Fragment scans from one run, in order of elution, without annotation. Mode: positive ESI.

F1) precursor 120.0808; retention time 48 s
| m/e | Relative |
| ----- | ----- |
| 102.708 | 433 |
| 118.066 | 362 |
| 120.083 | 999 |

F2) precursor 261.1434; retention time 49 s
| m/e | Relative |
| ----- | ----- |
| 132.112 | 999 |
| 159.091 | 839 |
| 199.120 | 739 |
| 209.023 | 719 |
| 223.015 | 679 |
| 224.107 | 739 |
| 243.134 | 559 |
| 254.943 | 240 |
| 258.246 | 599 |

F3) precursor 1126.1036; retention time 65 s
| m/e | Relative |
| ----- | ----- |
| 146.052 | 305 |
| 148.057 | 340 |
| 188.075 | 999 |
| 190.078 | 305 |
| 205.098 | 794 |
| 206.104 | 227 |
| 388.890 | 227 |
| 657.995 | 234 |
| 782.225 | 276 |
| 810.328 | 262 |
| 874.253 | 276 |
| 922.010 | 588 |
| 923.007 | 241 |
| 929.080 | 227 |
| 943.956 | 305 |
| 951.514 | 361 |
| 1064.874 | 248 |
| 1074.860 | 361 |

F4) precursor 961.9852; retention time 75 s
| m/e | Relative |
| ----- | ----- |
| 239.945 | 80 |
| 369.992 | 199 |
| 487.934 | 166 |
| 492.839 | 76 |
| 647.307 | 170 |
| 769.072 | 71 |
| 771.281 | 90 |
| 795.019 | 223 |
| 811.926 | 194 |
| 820.814 | 133 |
| 866.919 | 99 |
| 892.003 | 147 |
| 922.044 | 133 |
| 944.003 | 123 |
| 957.967 | 170 |
| 959.790 | 118 |
| 959.965 | 999 |
| 960.086 | 133 |

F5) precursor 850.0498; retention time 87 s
| m/e | Relative |
| ----- | ----- |
| 95.010 | 358 |
| 162.800 | 321 |
| 277.955 | 275 |
| 279.062 | 348 |
| 300.836 | 367 |
| 358.227 | 431 |
| 411.963 | 367 |
| 419.984 | 385 |
| 424.192 | 412 |
| 481.008 | 358 |
| 528.939 | 367 |
| 549.948 | 257 |
| 566.945 | 302 |
| 583.980 | 312 |
| 675.985 | 293 |
| 702.612 | 477 |
| 807.999 | 999 |
| 809.008 | 229 |

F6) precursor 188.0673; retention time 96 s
| m/e | Relative |
| ----- | ----- |
| 118.066 | 721 |
| 130.961 | 228 |
| 141.094 | 194 |
| 142.067 | 233 |
| 143.948 | 155 |
| 144.074 | 211 |
| 144.983 | 261 |
| 145.103 | 216 |
| 145.953 | 150 |
| 146.063 | 433 |
| 147.059 | 233 |
| 149.960 | 244 |
| 150.040 | 228 |
| 151.144 | 278 |
| 152.951 | 250 |
| 167.102 | 289 |
| 170.050 | 250 |
| 188.070 | 999 |

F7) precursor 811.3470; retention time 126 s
| m/e | Relative |
| ----- | ----- |
| 110.071 | 999 |
| 171.078 | 409 |
| 204.074 | 554 |
| 250.107 | 577 |
| 255.118 | 554 |
| 326.829 | 385 |
| 363.174 | 373 |
| 440.860 | 541 |
| 527.237 | 433 |
| 537.247 | 566 |
| 572.136 | 541 |
| 574.400 | 445 |
| 575.039 | 722 |
| 697.210 | 746 |
| 711.105 | 421 |
| 756.478 | 590 |
| 797.613 | 469 |
| 800.083 | 650 |

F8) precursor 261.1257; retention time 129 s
| m/e | Relative |
| ----- | ----- |
| 116.051 | 979 |
| 118.063 | 859 |
| 120.040 | 719 |
| 135.003 | 979 |
| 218.050 | 779 |
| 221.194 | 999 |
| 234.952 | 600 |
| 244.051 | 539 |
| 244.113 | 939 |
| 248.006 | 120 |
| 259.085 | 600 |

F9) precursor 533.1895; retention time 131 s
| m/e | Relative |
| ----- | ----- |
| 223.113 | 290 |
| 277.123 | 403 |
| 301.098 | 443 |
| 301.219 | 346 |
| 323.095 | 411 |
| 329.964 | 370 |
| 473.425 | 379 |
| 496.043 | 346 |
| 511.675 | 282 |
| 515.238 | 427 |
| 518.990 | 282 |
| 520.051 | 387 |
| 523.001 | 306 |
| 526.210 | 298 |
| 526.731 | 354 |
| 528.596 | 322 |
| 531.180 | 314 |
| 533.192 | 999 |

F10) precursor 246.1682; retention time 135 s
| m/e | Relative |
| ----- | ----- |
| 115.045 | 690 |
| 128.951 | 262 |
| 159.033 | 500 |
| 160.812 | 178 |
| 187.099 | 369 |
| 204.117 | 547 |
| 219.177 | 321 |
| 229.231 | 678 |
| 230.106 | 488 |
| 230.931 | 345 |
| 246.171 | 999 |

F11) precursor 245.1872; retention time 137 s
| m/e | Relative |
| ----- | ----- |
| 104.052 | 342 |
| 121.076 | 491 |
| 132.102 | 394 |
| 139.047 | 386 |
| 147.061 | 368 |
| 155.991 | 333 |
| 157.014 | 614 |
| 169.058 | 333 |
| 170.058 | 447 |
| 180.106 | 500 |
| 187.097 | 666 |
| 187.159 | 570 |
| 201.117 | 359 |
| 210.152 | 622 |
| 219.100 | 438 |
| 227.174 | 377 |
| 229.216 | 394 |
| 245.184 | 999 |

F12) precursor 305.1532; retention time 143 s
| m/e | Relative |
| ----- | ----- |
| 101.069 | 681 |
| 121.039 | 727 |
| 129.052 | 923 |
| 136.004 | 712 |
| 137.056 | 833 |
| 138.063 | 696 |
| 146.989 | 681 |
| 148.082 | 863 |
| 170.955 | 787 |
| 183.154 | 999 |
| 193.084 | 742 |
| 270.186 | 772 |
| 275.320 | 681 |
| 278.115 | 848 |
| 279.168 | 802 |
| 286.198 | 681 |
| 294.814 | 742 |
| 303.191 | 742 |

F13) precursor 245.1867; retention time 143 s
| m/e | Relative |
| ----- | ----- |
| 106.998 | 242 |
| 110.037 | 398 |
| 132.084 | 226 |
| 132.102 | 336 |
| 149.067 | 445 |
| 154.087 | 273 |
| 179.144 | 180 |
| 197.145 | 421 |
| 204.894 | 180 |
| 225.115 | 117 |
| 230.287 | 250 |
| 243.122 | 250 |
| 245.190 | 999 |

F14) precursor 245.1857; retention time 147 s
| m/e | Relative |
| ----- | ----- |
| 128.062 | 178 |
| 128.105 | 212 |
| 132.123 | 204 |
| 141.059 | 167 |
| 141.106 | 160 |
| 149.028 | 193 |
| 153.086 | 178 |
| 163.082 | 200 |
| 182.107 | 163 |
| 192.921 | 167 |
| 197.132 | 230 |
| 199.179 | 163 |
| 205.921 | 167 |
| 211.774 | 200 |
| 221.152 | 182 |
| 228.105 | 197 |
| 243.132 | 297 |
| 245.185 | 999 |

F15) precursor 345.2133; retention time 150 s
| m/e | Relative |
| ----- | ----- |
| 110.027 | 322 |
| 180.072 | 322 |
| 181.812 | 329 |
| 187.110 | 999 |
| 200.141 | 309 |
| 214.121 | 718 |
| 215.102 | 496 |
| 229.122 | 309 |
| 233.101 | 409 |
| 246.150 | 563 |
| 247.123 | 617 |
| 267.107 | 355 |
| 279.155 | 362 |
| 309.191 | 382 |
| 326.160 | 355 |
| 327.202 | 738 |
| 342.164 | 409 |
| 345.213 | 523 |

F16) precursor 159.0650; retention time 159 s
| m/e | Relative |
| ----- | ----- |
| 113.961 | 197 |
| 116.977 | 233 |
| 117.052 | 357 |
| 135.950 | 277 |
| 136.854 | 379 |
| 140.183 | 416 |
| 141.092 | 321 |
| 144.902 | 44 |
| 159.065 | 999 |

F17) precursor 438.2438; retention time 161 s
| m/e | Relative |
| ----- | ----- |
| 144.065 | 602 |
| 152.117 | 589 |
| 155.087 | 657 |
| 177.082 | 671 |
| 210.129 | 684 |
| 219.153 | 712 |
| 251.122 | 643 |
| 285.169 | 643 |
| 290.168 | 616 |
| 329.176 | 698 |
| 379.225 | 808 |
| 397.910 | 739 |
| 411.184 | 698 |
| 416.691 | 767 |
| 417.178 | 630 |
| 430.491 | 671 |
| 430.714 | 712 |
| 438.239 | 999 |

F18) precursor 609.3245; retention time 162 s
| m/e | Relative |
| ----- | ----- |
| 118.922 | 698 |
| 231.082 | 713 |
| 297.225 | 825 |
| 309.135 | 777 |
| 337.215 | 666 |
| 351.213 | 713 |
| 459.212 | 650 |
| 465.748 | 999 |
| 518.622 | 682 |
| 558.593 | 713 |
| 563.930 | 713 |
| 565.273 | 634 |
| 567.575 | 841 |
| 585.043 | 682 |
| 590.287 | 729 |
| 599.253 | 761 |
| 607.271 | 650 |
| 607.672 | 793 |

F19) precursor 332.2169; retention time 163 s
| m/e | Relative |
| ----- | ----- |
| 78.102 | 401 |
| 157.091 | 369 |
| 160.134 | 352 |
| 173.124 | 336 |
| 184.081 | 393 |
| 187.039 | 369 |
| 191.020 | 401 |
| 201.119 | 999 |
| 229.014 | 426 |
| 233.043 | 418 |
| 245.072 | 377 |
| 270.127 | 336 |
| 271.159 | 401 |
| 273.099 | 467 |
| 294.135 | 393 |
| 310.095 | 352 |
| 315.155 | 540 |
| 329.111 | 377 |

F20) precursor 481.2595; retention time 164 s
| m/e | Relative |
| ----- | ----- |
| 170.050 | 295 |
| 183.110 | 316 |
| 201.162 | 280 |
| 232.145 | 273 |
| 248.100 | 323 |
| 261.088 | 323 |
| 296.248 | 273 |
| 382.706 | 402 |
| 385.698 | 388 |
| 391.209 | 345 |
| 409.926 | 338 |
| 412.089 | 374 |
| 415.197 | 280 |
| 472.226 | 374 |
| 477.883 | 410 |
| 478.209 | 402 |
| 479.238 | 381 |
| 481.261 | 999 |

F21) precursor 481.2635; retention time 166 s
| m/e | Relative |
| ----- | ----- |
| 184.076 | 172 |
| 241.124 | 158 |
| 254.943 | 179 |
| 255.232 | 186 |
| 260.137 | 179 |
| 263.150 | 196 |
| 267.116 | 158 |
| 304.224 | 158 |
| 351.094 | 169 |
| 365.694 | 203 |
| 401.802 | 158 |
| 425.254 | 176 |
| 448.469 | 200 |
| 460.305 | 165 |
| 474.023 | 200 |
| 479.054 | 183 |
| 479.198 | 193 |
| 481.260 | 999 |

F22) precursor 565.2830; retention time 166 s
| m/e | Relative |
| ----- | ----- |
| 159.086 | 209 |
| 202.106 | 192 |
| 237.127 | 225 |
| 247.110 | 168 |
| 265.100 | 213 |
| 309.226 | 209 |
| 310.172 | 176 |
| 376.656 | 209 |
| 453.240 | 192 |
| 503.241 | 188 |
| 518.260 | 192 |
| 521.836 | 213 |
| 526.411 | 242 |
| 531.212 | 201 |
| 555.959 | 205 |
| 557.939 | 213 |
| 563.018 | 205 |
| 565.280 | 999 |

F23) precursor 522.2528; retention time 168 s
| m/e | Relative |
| ----- | ----- |
| 106.049 | 255 |
| 185.017 | 208 |
| 279.168 | 212 |
| 292.100 | 234 |
| 395.167 | 208 |
| 454.910 | 268 |
| 498.497 | 225 |
| 501.720 | 247 |
| 503.040 | 216 |
| 505.435 | 277 |
| 517.471 | 272 |
| 518.916 | 260 |
| 519.075 | 363 |
| 519.107 | 238 |
| 519.293 | 208 |
| 520.268 | 242 |
| 520.654 | 260 |
| 522.255 | 999 |

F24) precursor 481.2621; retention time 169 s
| m/e | Relative |
| ----- | ----- |
| 112.840 | 174 |
| 120.075 | 131 |
| 156.078 | 134 |
| 160.076 | 125 |
| 191.111 | 125 |
| 210.088 | 120 |
| 241.075 | 134 |
| 279.176 | 151 |
| 365.956 | 137 |
| 367.160 | 137 |
| 406.439 | 134 |
| 426.162 | 145 |
| 429.405 | 128 |
| 432.223 | 148 |
| 464.165 | 128 |
| 479.211 | 117 |
| 479.742 | 168 |
| 481.262 | 999 |

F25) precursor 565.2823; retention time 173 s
| m/e | Relative |
| ----- | ----- |
| 92.124 | 89 |
| 102.058 | 93 |
| 287.165 | 89 |
| 321.126 | 91 |
| 356.105 | 93 |
| 468.238 | 101 |
| 496.686 | 89 |
| 499.198 | 117 |
| 511.935 | 96 |
| 522.477 | 97 |
| 524.813 | 109 |
| 538.239 | 94 |
| 542.806 | 91 |
| 554.615 | 101 |
| 559.736 | 96 |
| 561.748 | 104 |
| 562.466 | 99 |
| 565.288 | 999 |

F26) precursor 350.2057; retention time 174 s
| m/e | Relative |
| ----- | ----- |
| 127.035 | 253 |
| 131.061 | 324 |
| 141.068 | 408 |
| 157.137 | 373 |
| 158.010 | 274 |
| 185.132 | 999 |
| 220.067 | 281 |
| 235.127 | 281 |
| 237.080 | 310 |
| 237.122 | 598 |
| 241.068 | 253 |
| 286.764 | 302 |
| 290.175 | 366 |
| 309.002 | 289 |
| 317.665 | 338 |
| 329.172 | 274 |
| 348.187 | 260 |
| 348.252 | 331 |

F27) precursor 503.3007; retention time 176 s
| m/e | Relative |
| ----- | ----- |
| 133.085 | 340 |
| 177.109 | 333 |
| 238.068 | 386 |
| 263.069 | 454 |
| 282.072 | 356 |
| 294.117 | 394 |
| 334.134 | 340 |
| 375.201 | 394 |
| 435.730 | 424 |
| 443.890 | 401 |
| 450.257 | 439 |
| 450.853 | 371 |
| 453.252 | 454 |
| 459.072 | 515 |
| 471.262 | 416 |
| 472.451 | 340 |
| 501.746 | 356 |
| 503.302 | 999 |

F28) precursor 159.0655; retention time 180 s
| m/e | Relative |
| ----- | ----- |
| 97.967 | 248 |
| 118.023 | 284 |
| 128.057 | 262 |
| 141.063 | 284 |
| 141.958 | 255 |
| 159.064 | 999 |

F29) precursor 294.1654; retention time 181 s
| m/e | Relative |
| ----- | ----- |
| 90.981 | 999 |
| 91.959 | 382 |
| 153.083 | 818 |
| 207.145 | 854 |
| 209.100 | 600 |
| 223.062 | 909 |
| 229.156 | 654 |
| 230.958 | 363 |
| 233.095 | 472 |
| 237.111 | 854 |
| 252.025 | 418 |
| 252.126 | 400 |
| 254.159 | 182 |
| 256.076 | 636 |
| 287.148 | 581 |
| 292.206 | 781 |

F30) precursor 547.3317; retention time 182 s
| m/e | Relative |
| ----- | ----- |
| 133.072 | 423 |
| 177.117 | 730 |
| 230.124 | 446 |
| 249.157 | 415 |
| 308.153 | 492 |
| 433.158 | 415 |
| 440.049 | 438 |
| 484.585 | 446 |
| 505.650 | 438 |
| 513.842 | 415 |
| 525.529 | 430 |
| 526.986 | 938 |
| 530.294 | 476 |
| 542.774 | 515 |
| 544.375 | 407 |
| 545.291 | 423 |
| 545.657 | 507 |
| 547.327 | 999 |

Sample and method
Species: Homo sapiens
MS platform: maXis
Study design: Skin swab samples were collected from 17 facial spots of one volunteer every day for 10 days to map the skin surface chemistry over time. Beauty products used by the subject were also analysed to relate skin molecules to product exposure.
Preparation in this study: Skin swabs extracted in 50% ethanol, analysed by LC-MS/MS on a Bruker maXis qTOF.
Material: facial skin swab
Time: day 6
Data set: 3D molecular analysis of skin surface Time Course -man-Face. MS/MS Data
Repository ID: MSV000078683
